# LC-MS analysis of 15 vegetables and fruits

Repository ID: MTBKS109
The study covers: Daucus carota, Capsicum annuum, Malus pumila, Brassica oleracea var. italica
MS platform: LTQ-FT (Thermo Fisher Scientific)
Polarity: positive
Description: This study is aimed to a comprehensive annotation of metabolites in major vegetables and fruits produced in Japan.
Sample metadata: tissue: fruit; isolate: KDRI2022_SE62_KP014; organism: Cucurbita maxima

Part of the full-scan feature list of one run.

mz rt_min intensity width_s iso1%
522.287 88.53 5.7e3 45 -
597.301 88.53 5.4e3 59 -
546.354 88.58 7.2e3 32 -
410.239 88.58 3.9e3 186 -
327.076 88.58 3.8e3 20 -
645.595 88.58 3.3e3 46 -
380.228 88.64 3.1e3 36 -
298.247 88.64 3.0e3 68 -
752.512 88.69 7.5e3 13 -
512.274 88.74 6.2e3 81 -
694.502 88.80 6.7e3 25 -
498.291 88.80 3.1e3 34 -
612.645 88.84 1.0e4 67 -
839.169 88.84 4.3e3 39 -
962.240 88.94 7.5e3 65 -
708.497 88.94 5.7e3 38 -
373.236 89.00 3.6e3 34 -
845.076 89.00 3.0e3 25 -
297.242 89.06 1.4e4 209 -
686.199 89.06 5.5e3 125 -
424.251 89.06 3.7e3 51 -
466.262 89.06 3.6e3 22 -
528.297 89.06 3.0e3 44 -
847.058 89.12 3.9e3 41 -
752.456 89.17 7.8e3 33 -
391.286 89.17 6.0e3 30 -
468.282 89.17 4.2e3 71 -
690.374 89.17 4.0e3 35 -
717.418 89.21 8.6e3 22 -
757.414 89.21 8.4e3 18 -
773.525 89.21 5.0e3 22 -
645.586 89.21 4.6e3 65 -
846.065 89.21 4.6e3 60 -
298.245 89.21 3.0e3 63 -
664.461 89.26 1.2e4 34 -
484.275 89.26 3.9e3 82 -
464.285 89.26 3.8e3 41 -
295.227 89.32 4.3e3 85 -
295.225 89.37 4.9e3 78 -
271.226 89.42 1.1e4 28 -
425.290 89.42 8.8e3 26 -
426.289 89.42 5.2e3 128 -
373.240 89.42 4.4e3 57 -
653.525 89.49 7.1e3 208 -
506.324 89.49 6.3e3 32 -
407.277 89.49 3.7e3 15 -
450.268 89.49 3.4e3 76 -
620.438 89.62 7.9e3 18 -
299.240 89.62 6.3e3 48 -
787.501 89.62 5.0e3 18 -
458.281 89.62 4.0e3 76 -
653.600 89.62 3.9e3 16 44
355.315 89.62 3.5e3 49 -
641.571 89.62 3.2e3 32 -
708.503 89.62 3.0e3 39 -
840.552 89.69 1.1e4 26 -
845.501 89.69 7.9e3 26 -
651.424 89.69 4.8e3 29 -
428.337 89.69 4.6e3 80 -
436.253 89.69 3.1e3 23 -
861.483 89.75 5.9e3 46 -
650.412 89.75 3.7e3 18 -
494.294 89.75 3.2e3 57 -
300.289 89.80 1.7e4 52 21
634.416 89.80 4.5e3 26 -
671.550 89.80 3.6e3 21 -
468.307 89.99 1.0e4 29 28
344.268 89.99 4.1e3 109 -
749.417 89.99 3.8e3 23 -
644.590 90.06 1.1e4 153 -
510.362 90.06 9.0e3 21 -
526.316 90.06 3.6e3 39 -
524.311 90.06 3.3e3 17 -
694.495 90.13 7.5e3 209 -
512.275 90.13 5.4e3 70 -
653.516 90.27 4.8e3 43 -
770.464 90.35 8.1e3 39 -
1020.628 90.42 1.1e4 30 -
959.672 90.42 1.0e4 86 -
615.789 90.42 9.3e3 78 -
680.498 90.42 5.8e3 29 -
478.327 90.42 5.4e3 52 -
518.321 90.48 4.4e4 61 -
964.817 90.48 1.5e4 21 -
496.221 90.48 1.1e4 39 -
523.803 90.48 9.9e3 44 -
496.457 90.48 9.4e3 53 -
1014.656 90.48 9.3e3 30 -
496.064 90.48 3.6e3 53 -
675.748 90.54 2.4e4 171 -
770.964 90.54 2.0e4 48 48
750.203 90.54 2.0e4 81 -
612.644 90.54 1.9e4 115 -
962.238 90.54 1.4e4 84 -
497.281 90.54 1.0e4 44 -
847.070 90.54 8.7e3 61 -
515.313 90.54 8.4e3 70 -
1069.645 90.54 7.8e3 35 -
772.975 90.54 7.3e3 52 -
496.614 90.54 4.7e3 29 -
